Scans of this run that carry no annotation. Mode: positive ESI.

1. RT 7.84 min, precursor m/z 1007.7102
[184.074, 123] | [813.681, 1000] | [1007.708, 217]

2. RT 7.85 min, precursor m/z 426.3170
[118.922, 15] | [162.947, 139] | [180.957, 14] | [184.073, 16] | [222.021, 38] | [240.031, 13] | [264.269, 122] | [294.199, 10] | [307.205, 8] | [396.778, 9] | [404.323, 14] | [417.313, 146] | [417.811, 13] | [426.320, 1000]

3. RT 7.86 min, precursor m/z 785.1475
[125.000, 26] | [184.073, 1000] | [185.077, 67] | [586.584, 37] | [758.574, 48] | [759.573, 20] | [760.600, 31] | [766.660, 51] | [767.637, 35] | [767.659, 36] | [781.547, 45] | [782.567, 87]

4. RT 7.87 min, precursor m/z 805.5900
[184.074, 144] | [385.275, 77] | [386.275, 107] | [420.322, 55] | [421.323, 31] | [622.477, 26] | [664.578, 33] | [746.496, 32] | [746.596, 33] | [747.608, 316] | [762.553, 24] | [775.640, 25] | [788.650, 54] | [805.591, 1000]

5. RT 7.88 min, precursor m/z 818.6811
[184.073, 173] | [760.583, 1000]

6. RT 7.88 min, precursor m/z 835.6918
[652.599, 551] | [776.591, 1000] | [832.985, 33]

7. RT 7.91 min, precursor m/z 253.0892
[59.063, 426] | [88.938, 23] | [114.953, 23] | [116.968, 639] | [134.979, 58] | [152.989, 23] | [195.036, 1000] | [253.090, 115]

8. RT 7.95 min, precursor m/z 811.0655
[184.073, 115] | [264.268, 300] | [600.604, 31] | [612.607, 146] | [614.613, 28] | [627.586, 82] | [630.615, 494] | [631.617, 73] | [648.630, 77] | [751.577, 147] | [752.576, 31] | [792.665, 1000] | [793.667, 132] | [808.583, 28]

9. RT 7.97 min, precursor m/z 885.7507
[184.073, 128] | [826.657, 35] | [827.691, 1000]

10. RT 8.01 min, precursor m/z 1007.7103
[184.073, 123] | [813.680, 1000] | [1007.704, 235]

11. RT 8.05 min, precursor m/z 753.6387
[59.063, 31] | [295.194, 42] | [321.211, 163] | [339.222, 32] | [377.243, 30] | [620.499, 21] | [633.474, 476] | [693.493, 1000] | [694.488, 53] | [694.509, 46] | [723.578, 70] | [753.632, 320]

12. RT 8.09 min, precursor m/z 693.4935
[59.066, 27] | [293.181, 21] | [295.195, 189] | [321.212, 634] | [339.216, 66] | [339.238, 22] | [369.224, 23] | [369.366, 31] | [377.235, 82] | [576.576, 123] | [577.429, 86] | [578.498, 38] | [633.469, 1000] | [635.497, 20]

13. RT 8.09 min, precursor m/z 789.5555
[116.967, 34] | [125.000, 26] | [184.073, 1000] | [185.077, 99] | [186.078, 41] | [195.036, 808] | [771.665, 29] | [789.553, 171]

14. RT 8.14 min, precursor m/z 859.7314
[184.074, 163] | [801.681, 1000] | [859.730, 166]

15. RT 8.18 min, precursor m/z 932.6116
[184.073, 76] | [199.074, 97] | [219.174, 762] | [255.138, 351] | [311.202, 233] | [640.600, 52] | [714.447, 36] | [764.424, 151] | [764.582, 73] | [820.486, 372] | [823.661, 62] | [874.667, 875] | [876.544, 547] | [932.611, 1000]

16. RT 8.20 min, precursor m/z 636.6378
[59.063, 257] | [250.253, 20] | [264.267, 56] | [279.232, 18] | [282.277, 14] | [313.277, 37] | [337.275, 165] | [339.290, 135] | [601.517, 350] | [618.613, 102] | [618.635, 21] | [619.519, 24] | [619.552, 48] | [636.633, 1000]

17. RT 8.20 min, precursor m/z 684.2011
[147.067, 13] | [207.032, 32] | [221.086, 50] | [225.040, 11] | [266.997, 26] | [281.053, 29] | [295.105, 17] | [341.017, 156] | [355.069, 119] | [359.028, 18] | [400.987, 30] | [429.089, 289] | [475.000, 16] | [684.199, 1000]

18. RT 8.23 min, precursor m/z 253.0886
[59.064, 490] | [88.938, 32] | [114.953, 24] | [116.969, 739] | [134.979, 61] | [152.991, 35] | [195.038, 1000] | [253.092, 102]

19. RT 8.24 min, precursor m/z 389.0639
[116.968, 270] | [134.979, 34] | [195.036, 1000] | [371.054, 221] | [389.064, 74]

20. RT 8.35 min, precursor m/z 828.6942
[184.073, 190] | [185.076, 18] | [264.269, 18] | [618.613, 9] | [630.616, 48] | [632.628, 11] | [648.625, 56] | [770.604, 15] | [810.673, 162] | [815.698, 19] | [816.699, 25] | [817.702, 26] | [818.716, 14] | [828.690, 1000]

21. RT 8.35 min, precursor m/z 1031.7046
[308.295, 30] | [654.613, 30] | [778.603, 112] | [837.678, 1000] | [1014.780, 51] | [1031.705, 187]

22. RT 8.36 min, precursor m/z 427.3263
[86.096, 11] | [136.928, 17] | [162.946, 117] | [180.961, 13] | [184.074, 13] | [217.021, 14] | [222.018, 33] | [240.036, 18] | [264.268, 94] | [295.202, 22] | [406.337, 22] | [418.322, 250] | [418.823, 32] | [427.326, 1000]

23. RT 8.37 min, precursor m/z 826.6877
[184.073, 305] | [654.615, 133] | [778.603, 264] | [815.696, 1000] | [816.697, 85]

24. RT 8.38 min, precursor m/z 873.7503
[184.073, 166] | [815.696, 1000] | [873.748, 133]

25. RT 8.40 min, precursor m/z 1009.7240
[184.073, 120] | [815.696, 1000] | [1009.720, 247]

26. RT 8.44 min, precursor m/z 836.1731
[184.073, 41] | [614.618, 27] | [615.625, 29] | [632.634, 26] | [633.638, 33] | [652.598, 59] | [653.601, 39] | [695.632, 42] | [776.592, 79] | [777.595, 72] | [778.609, 61] | [806.641, 47] | [834.672, 192] | [836.177, 1000]

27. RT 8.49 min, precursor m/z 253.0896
[59.064, 459] | [88.938, 24] | [114.952, 24] | [116.969, 685] | [134.979, 58] | [152.989, 24] | [195.037, 1000] | [253.093, 102]

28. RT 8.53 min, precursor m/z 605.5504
[217.019, 50] | [236.238, 39] | [237.240, 22] | [251.254, 14] | [252.269, 29] | [253.274, 23] | [264.270, 248] | [265.272, 199] | [282.279, 34] | [283.283, 35] | [411.051, 40] | [575.599, 22] | [587.599, 106] | [605.552, 1000]

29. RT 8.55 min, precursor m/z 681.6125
[59.063, 1000] | [60.065, 45] | [264.268, 53] | [383.318, 29] | [384.319, 37] | [496.271, 45] | [552.332, 49] | [576.510, 50] | [604.593, 30] | [605.600, 147] | [608.392, 85] | [623.613, 46] | [664.456, 267] | [681.607, 535]

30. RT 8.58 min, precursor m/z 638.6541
[59.063, 158] | [311.289, 85] | [337.279, 33] | [339.288, 720] | [509.165, 41] | [580.616, 29] | [603.534, 838] | [620.619, 143] | [620.652, 113] | [621.305, 134] | [621.328, 156] | [621.551, 173] | [638.648, 1000]

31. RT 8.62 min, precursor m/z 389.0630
[116.969, 273] | [134.979, 39] | [195.036, 1000] | [371.054, 218] | [389.065, 71]

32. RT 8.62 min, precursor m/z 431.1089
[116.969, 140] | [134.979, 49] | [167.068, 20] | [195.036, 680] | [237.083, 1000] | [431.113, 99]

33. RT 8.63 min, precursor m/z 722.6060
[59.064, 58] | [161.133, 42] | [301.219, 73] | [319.229, 50] | [368.177, 25] | [369.352, 1000] | [605.602, 36] | [607.565, 89] | [687.555, 43] | [687.587, 58] | [704.607, 35] | [705.492, 27] | [705.524, 39] | [722.602, 533]

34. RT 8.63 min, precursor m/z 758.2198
[147.066, 16] | [184.074, 56] | [207.033, 14] | [221.086, 32] | [281.051, 158] | [299.062, 19] | [326.966, 18] | [341.020, 77] | [355.071, 51] | [415.037, 56] | [429.088, 88] | [503.106, 143] | [741.186, 10] | [758.221, 1000]

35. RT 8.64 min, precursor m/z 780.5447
[184.073, 78] | [361.275, 15] | [481.386, 22] | [507.400, 28] | [575.503, 13] | [597.480, 112] | [605.548, 15] | [720.574, 43] | [721.473, 82] | [721.503, 17] | [745.621, 40] | [763.594, 19] | [763.617, 18] | [780.551, 1000]

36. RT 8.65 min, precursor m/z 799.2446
[59.063, 93] | [184.073, 22] | [217.018, 154] | [411.046, 283] | [587.049, 26] | [587.076, 7] | [605.074, 99] | [781.076, 10] | [782.561, 7] | [799.246, 1000]

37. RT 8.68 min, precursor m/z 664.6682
[59.062, 140] | [278.285, 56] | [279.285, 55] | [280.291, 31] | [369.352, 19] | [370.361, 19] | [552.330, 30] | [605.079, 19] | [628.619, 31] | [629.529, 44] | [646.637, 365] | [647.545, 46] | [647.660, 24] | [664.667, 1000]

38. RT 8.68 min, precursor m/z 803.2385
[59.063, 72] | [86.098, 23] | [125.002, 56] | [184.074, 648] | [185.074, 106] | [186.086, 15] | [411.316, 45] | [662.684, 57] | [670.622, 43] | [743.453, 30] | [803.235, 1000]

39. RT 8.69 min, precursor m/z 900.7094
[59.063, 30] | [184.075, 40] | [195.037, 152] | [253.089, 553] | [627.458, 63] | [695.627, 39] | [706.660, 92] | [706.692, 81] | [717.610, 201] | [840.689, 39] | [841.606, 1000] | [842.656, 28] | [865.692, 46] | [883.725, 78]

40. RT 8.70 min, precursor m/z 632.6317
[262.253, 8] | [263.258, 24] | [264.267, 15] | [266.284, 135] | [268.296, 18] | [284.296, 36] | [286.314, 8] | [349.349, 6] | [366.378, 25] | [430.368, 8] | [614.617, 251] | [615.405, 12] | [632.627, 1000]

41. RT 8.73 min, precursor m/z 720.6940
[59.063, 82] | [184.073, 19] | [264.269, 6] | [317.215, 6] | [335.233, 6] | [369.357, 36] | [579.537, 106] | [605.545, 11] | [626.630, 9] | [644.627, 30] | [662.610, 6] | [703.571, 18] | [720.695, 1000]

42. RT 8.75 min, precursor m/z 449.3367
[59.062, 1000] | [59.091, 50] | [195.039, 37] | [196.036, 92] | [253.084, 62] | [255.087, 94] | [419.321, 107] | [449.335, 843]

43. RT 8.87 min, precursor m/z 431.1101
[116.968, 164] | [134.977, 28] | [195.036, 666] | [237.083, 1000] | [431.116, 74]

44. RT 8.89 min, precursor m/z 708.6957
[59.063, 135] | [411.348, 47] | [437.360, 30] | [463.376, 11] | [465.392, 15] | [491.406, 59] | [493.423, 10] | [519.438, 58] | [547.471, 23] | [632.631, 45] | [650.638, 9] | [673.598, 9] | [690.675, 8] | [708.695, 1000]

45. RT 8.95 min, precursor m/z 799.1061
[217.017, 554] | [393.033, 24] | [411.046, 1000] | [587.058, 96] | [605.073, 302] | [781.081, 36] | [799.100, 183]

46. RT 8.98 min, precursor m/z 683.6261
[59.064, 247] | [368.338, 314] | [383.311, 390] | [384.316, 512] | [385.346, 334] | [386.349, 489] | [409.333, 640] | [410.341, 829] | [412.345, 165] | [438.362, 202] | [523.463, 165] | [524.478, 346] | [578.526, 1000] | [665.665, 536]

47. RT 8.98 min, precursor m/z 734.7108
[59.063, 106] | [184.072, 123] | [435.332, 82] | [437.361, 431] | [463.373, 339] | [517.420, 111] | [519.446, 113] | [545.452, 190] | [547.466, 150] | [551.490, 85] | [573.487, 205] | [601.509, 89] | [635.656, 122] | [734.707, 1000]

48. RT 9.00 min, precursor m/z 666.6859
[59.064, 136] | [233.225, 12] | [313.283, 17] | [369.351, 170] | [393.334, 17] | [606.970, 24] | [608.627, 39] | [630.607, 19] | [631.565, 16] | [648.617, 15] | [648.654, 76] | [649.580, 8] | [656.689, 16] | [666.681, 1000]

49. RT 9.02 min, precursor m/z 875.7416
[59.063, 45] | [184.074, 10] | [195.035, 5] | [575.499, 6] | [576.501, 8] | [602.516, 10] | [672.619, 19] | [771.586, 19] | [815.634, 8] | [816.590, 8] | [817.722, 12] | [840.718, 5] | [875.739, 1000]

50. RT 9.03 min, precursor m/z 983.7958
[139.076, 28] | [289.291, 28] | [307.297, 49] | [417.373, 24] | [427.354, 59] | [429.375, 63] | [445.366, 1000] | [463.374, 22] | [485.403, 27] | [503.416, 154] | [789.617, 27] | [885.686, 35] | [925.746, 36] | [983.798, 833]

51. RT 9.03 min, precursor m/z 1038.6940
[195.036, 571] | [311.314, 43] | [371.055, 673] | [389.066, 1000] | [429.378, 88] | [844.638, 99] | [844.692, 91] | [844.726, 54] | [868.703, 48] | [881.721, 58] | [985.758, 125] | [1021.822, 126] | [1021.852, 44] | [1038.690, 481]

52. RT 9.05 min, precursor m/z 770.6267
[161.131, 34] | [184.074, 14] | [471.339, 24] | [473.362, 94] | [499.374, 109] | [525.390, 105] | [527.412, 19] | [547.469, 545] | [712.383, 25] | [770.623, 1000]

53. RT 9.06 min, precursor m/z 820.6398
[161.133, 21] | [184.075, 18] | [269.226, 9] | [499.379, 146] | [501.392, 11] | [525.392, 17] | [527.408, 15] | [549.393, 30] | [549.486, 12] | [597.486, 123] | [762.594, 56] | [803.618, 12] | [803.661, 11] | [820.638, 1000]

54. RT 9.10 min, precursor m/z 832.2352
[147.065, 13] | [184.074, 20] | [221.083, 45] | [281.051, 64] | [341.019, 26] | [355.069, 206] | [415.035, 34] | [429.086, 45] | [503.105, 45] | [577.115, 13] | [772.608, 17] | [773.514, 16] | [815.224, 19] | [832.239, 1000]

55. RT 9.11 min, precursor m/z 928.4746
[59.064, 33] | [253.084, 9] | [655.489, 15] | [745.635, 10] | [843.389, 8] | [843.429, 19] | [861.420, 14] | [869.602, 16] | [869.633, 13] | [870.415, 49] | [870.447, 11] | [870.677, 10] | [901.470, 153] | [928.473, 1000]

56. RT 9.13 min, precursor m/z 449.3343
[59.063, 738] | [116.962, 75] | [195.040, 152] | [196.038, 24] | [254.100, 42] | [284.950, 29] | [373.061, 84] | [387.082, 51] | [389.203, 17] | [419.316, 36] | [449.338, 1000]

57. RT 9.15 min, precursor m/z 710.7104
[59.063, 105] | [100.111, 5] | [411.345, 7] | [439.362, 7] | [439.383, 18] | [465.390, 19] | [467.404, 11] | [493.432, 35] | [521.453, 30] | [634.649, 25] | [647.660, 14] | [652.666, 25] | [710.709, 1000]

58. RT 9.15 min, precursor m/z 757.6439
[59.062, 65] | [184.074, 91] | [184.083, 23] | [185.214, 14] | [525.470, 16] | [573.536, 32] | [672.612, 26] | [672.639, 107] | [675.639, 44] | [695.589, 18] | [699.488, 125] | [699.555, 18] | [740.585, 18] | [757.642, 1000]

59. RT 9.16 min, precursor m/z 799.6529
[59.065, 26] | [184.074, 93] | [217.019, 110] | [411.045, 123] | [412.054, 25] | [526.392, 19] | [575.492, 22] | [576.502, 27] | [597.495, 23] | [605.056, 15] | [713.562, 28] | [739.594, 18] | [781.754, 21] | [799.657, 1000]

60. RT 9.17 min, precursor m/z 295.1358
[116.968, 523] | [134.979, 64] | [195.036, 928] | [237.084, 1000] | [295.133, 25]

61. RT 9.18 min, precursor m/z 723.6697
[59.063, 1000] | [60.066, 74] | [264.268, 45] | [480.407, 79] | [521.459, 55] | [522.456, 116] | [608.580, 59] | [647.654, 403] | [665.652, 88] | [705.693, 85] | [706.479, 53]

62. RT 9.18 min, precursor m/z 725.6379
[59.063, 202] | [542.481, 16] | [663.555, 6] | [666.467, 12] | [666.493, 28] | [725.633, 1000]

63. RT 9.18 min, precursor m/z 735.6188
[59.063, 40] | [184.075, 47] | [367.219, 54] | [437.364, 50] | [438.371, 59] | [461.359, 62] | [462.365, 94] | [468.414, 42] | [524.474, 53] | [550.481, 32] | [575.494, 49] | [575.516, 31] | [576.507, 350] | [735.618, 1000]

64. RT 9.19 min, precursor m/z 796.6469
[161.132, 36] | [184.073, 15] | [261.218, 17] | [313.278, 14] | [495.402, 20] | [499.375, 37] | [501.388, 107] | [523.374, 101] | [525.388, 39] | [573.482, 386] | [575.499, 33] | [779.608, 12] | [779.664, 11] | [796.638, 1000]

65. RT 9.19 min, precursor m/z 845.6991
[184.072, 61] | [195.035, 22] | [415.354, 88] | [548.382, 46] | [549.395, 131] | [563.406, 32] | [631.470, 19] | [785.621, 21] | [787.599, 132] | [787.638, 28] | [799.682, 38] | [827.689, 407] | [828.710, 22] | [845.694, 1000]

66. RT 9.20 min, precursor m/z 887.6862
[195.036, 286] | [575.502, 139] | [576.503, 229] | [587.469, 120] | [588.467, 166] | [589.480, 281] | [590.479, 579] | [592.498, 133] | [599.506, 123] | [600.502, 307] | [613.478, 108] | [614.484, 218] | [852.711, 120] | [870.724, 1000]

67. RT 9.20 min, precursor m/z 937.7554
[195.034, 35] | [415.359, 39] | [549.385, 71] | [576.501, 41] | [591.479, 26] | [592.499, 25] | [799.686, 24] | [827.688, 202] | [845.697, 198] | [861.669, 52] | [879.698, 50] | [902.719, 33] | [920.745, 26] | [937.746, 1000]

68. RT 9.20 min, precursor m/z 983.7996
[403.356, 32] | [417.375, 31] | [427.357, 39] | [429.371, 880] | [430.373, 36] | [431.379, 23] | [445.365, 676] | [485.413, 21] | [503.419, 92] | [948.756, 20] | [983.796, 1000]

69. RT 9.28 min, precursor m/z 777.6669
[59.063, 115] | [504.376, 11] | [521.347, 7] | [521.367, 7] | [523.379, 8] | [549.477, 12] | [550.478, 9] | [571.461, 22] | [641.637, 12] | [660.645, 5] | [660.667, 6] | [681.635, 6] | [717.583, 6] | [777.667, 1000]

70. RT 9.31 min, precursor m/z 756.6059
[100.114, 10] | [184.075, 11] | [337.242, 223] | [355.252, 34] | [397.292, 40] | [416.302, 15] | [636.533, 19] | [696.583, 366] | [697.584, 16] | [714.597, 17] | [756.603, 1000]

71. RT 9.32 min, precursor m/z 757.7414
[55.057, 7] | [83.087, 12] | [100.114, 317] | [184.073, 13] | [337.240, 75] | [338.246, 67] | [355.254, 17] | [356.260, 16] | [397.293, 13] | [416.310, 7] | [696.581, 19] | [697.587, 294] | [698.592, 15] | [757.738, 1000]

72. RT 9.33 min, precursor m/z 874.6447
[195.036, 36] | [217.018, 475] | [575.486, 35] | [601.516, 27] | [680.619, 1000] | [857.724, 25] | [874.646, 881]

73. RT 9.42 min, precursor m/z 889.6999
[59.063, 101] | [575.504, 259] | [576.506, 506] | [578.519, 102] | [589.481, 490] | [590.485, 1000] | [591.498, 417] | [592.498, 943] | [601.517, 269] | [602.521, 652] | [604.537, 107] | [615.498, 310] | [616.501, 701] | [872.740, 843]

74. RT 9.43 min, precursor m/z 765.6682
[59.064, 72] | [171.152, 23] | [467.415, 36] | [468.412, 36] | [469.416, 30] | [470.410, 32] | [491.416, 32] | [548.474, 39] | [578.498, 23] | [580.533, 104] | [680.617, 400] | [689.593, 36] | [703.605, 33] | [765.670, 1000]

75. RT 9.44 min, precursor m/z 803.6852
[59.063, 114] | [184.073, 9] | [523.376, 7] | [525.385, 8] | [547.377, 11] | [575.502, 15] | [597.481, 40] | [785.759, 7] | [801.040, 7] | [801.094, 6] | [803.677, 1000]

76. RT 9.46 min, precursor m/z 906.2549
[59.064, 50] | [184.072, 26] | [221.085, 37] | [281.053, 40] | [341.020, 42] | [355.071, 120] | [369.127, 11] | [400.986, 16] | [415.021, 11] | [429.089, 181] | [503.107, 16] | [503.126, 21] | [547.479, 24] | [906.255, 1000]

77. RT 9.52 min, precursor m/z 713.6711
[239.238, 24] | [411.348, 26] | [412.348, 30] | [439.376, 673] | [440.380, 1000] | [467.409, 283] | [468.411, 623] | [495.437, 156] | [496.442, 398] | [523.471, 198] | [524.473, 682] | [551.505, 92] | [552.506, 411]

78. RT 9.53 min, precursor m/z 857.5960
[59.064, 105] | [116.968, 35] | [184.074, 73] | [195.037, 476] | [663.555, 84] | [762.491, 61] | [762.520, 66] | [774.517, 40] | [774.540, 76] | [792.538, 100] | [792.581, 35] | [822.596, 65] | [840.681, 65] | [857.603, 1000]

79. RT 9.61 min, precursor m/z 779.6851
[59.063, 146] | [221.048, 9] | [474.328, 11] | [501.388, 10] | [523.376, 27] | [551.501, 19] | [573.482, 42] | [577.517, 6] | [578.520, 10] | [743.471, 7] | [744.616, 68] | [762.631, 16] | [777.134, 7] | [779.675, 1000]

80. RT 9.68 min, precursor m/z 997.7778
[167.070, 32] | [289.285, 26] | [307.293, 32] | [427.356, 43] | [428.363, 29] | [429.370, 47] | [445.367, 1000] | [446.370, 187] | [485.410, 33] | [503.418, 180] | [915.701, 27] | [921.705, 85] | [939.721, 104] | [997.781, 650]

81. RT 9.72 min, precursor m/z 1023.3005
[59.062, 31] | [428.363, 72] | [429.369, 16] | [444.351, 21] | [445.363, 20] | [487.382, 11] | [488.389, 28] | [489.418, 8] | [503.413, 10] | [504.409, 9] | [546.436, 127] | [795.651, 16] | [822.717, 8] | [1023.295, 1000]

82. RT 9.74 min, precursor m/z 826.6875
[161.132, 28] | [525.393, 64] | [527.407, 262] | [529.421, 52] | [577.517, 12] | [603.532, 541] | [826.685, 1000]

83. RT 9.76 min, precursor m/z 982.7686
[427.356, 216] | [428.363, 643] | [429.370, 721] | [430.375, 164] | [445.368, 854] | [487.378, 1000] | [488.381, 182] | [503.370, 130] | [788.612, 128] | [788.667, 108] | [821.655, 159] | [897.691, 579] | [922.675, 86] | [965.716, 196]

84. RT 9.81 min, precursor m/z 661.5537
[123.117, 17] | [147.124, 27] | [149.129, 37] | [155.073, 38] | [287.272, 26] | [293.208, 91] | [367.338, 43] | [369.353, 583] | [661.549, 1000]

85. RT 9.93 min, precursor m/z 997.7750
[195.036, 283] | [196.039, 57] | [429.372, 1000] | [445.366, 91]

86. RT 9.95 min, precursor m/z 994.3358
[221.085, 129] | [281.049, 34] | [295.103, 113] | [369.123, 97] | [573.482, 66] | [595.473, 31] | [597.487, 83] | [599.499, 102] | [601.509, 29] | [623.502, 26] | [649.506, 33] | [673.524, 60] | [977.293, 28] | [994.323, 1000]

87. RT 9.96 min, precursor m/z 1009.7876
[59.062, 33] | [531.425, 12] | [815.696, 23] | [823.677, 24] | [823.706, 12] | [851.701, 25] | [924.693, 44] | [924.721, 69] | [929.648, 19] | [949.672, 108] | [950.675, 23] | [965.669, 21] | [992.852, 13] | [1009.786, 1000]

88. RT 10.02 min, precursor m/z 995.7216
[116.969, 46] | [195.036, 1000] | [647.502, 35] | [648.506, 39] | [649.517, 126] | [650.518, 207] | [674.519, 30] | [849.695, 35] | [978.753, 39]

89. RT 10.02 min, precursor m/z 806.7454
[507.441, 692] | [509.456, 872] | [519.438, 114] | [521.457, 638] | [533.455, 657] | [535.471, 989] | [547.470, 1000] | [549.486, 226] | [561.487, 858] | [563.501, 406] | [575.502, 307] | [589.518, 223] | [603.535, 86] | [789.694, 81]

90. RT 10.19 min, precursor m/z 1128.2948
[207.034, 5] | [221.084, 27] | [281.051, 29] | [295.104, 18] | [341.026, 12] | [355.070, 112] | [369.124, 11] | [415.036, 17] | [429.089, 118] | [503.110, 37] | [577.118, 16] | [1111.295, 15] | [1128.307, 1000]

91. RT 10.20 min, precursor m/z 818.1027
[184.073, 560] | [185.079, 347] | [518.525, 1000] | [519.439, 560] | [521.453, 538] | [523.468, 315] | [545.448, 426] | [547.461, 505] | [573.496, 400] | [575.490, 306] | [760.583, 325] | [782.707, 275] | [800.772, 389] | [801.680, 326]

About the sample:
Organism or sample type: Homo sapiens
Study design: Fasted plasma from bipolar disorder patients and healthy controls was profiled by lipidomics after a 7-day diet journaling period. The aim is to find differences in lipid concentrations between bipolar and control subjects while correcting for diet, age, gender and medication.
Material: fasted plasma
Clinical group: healthy control
Method: positive mode QTOF
Project: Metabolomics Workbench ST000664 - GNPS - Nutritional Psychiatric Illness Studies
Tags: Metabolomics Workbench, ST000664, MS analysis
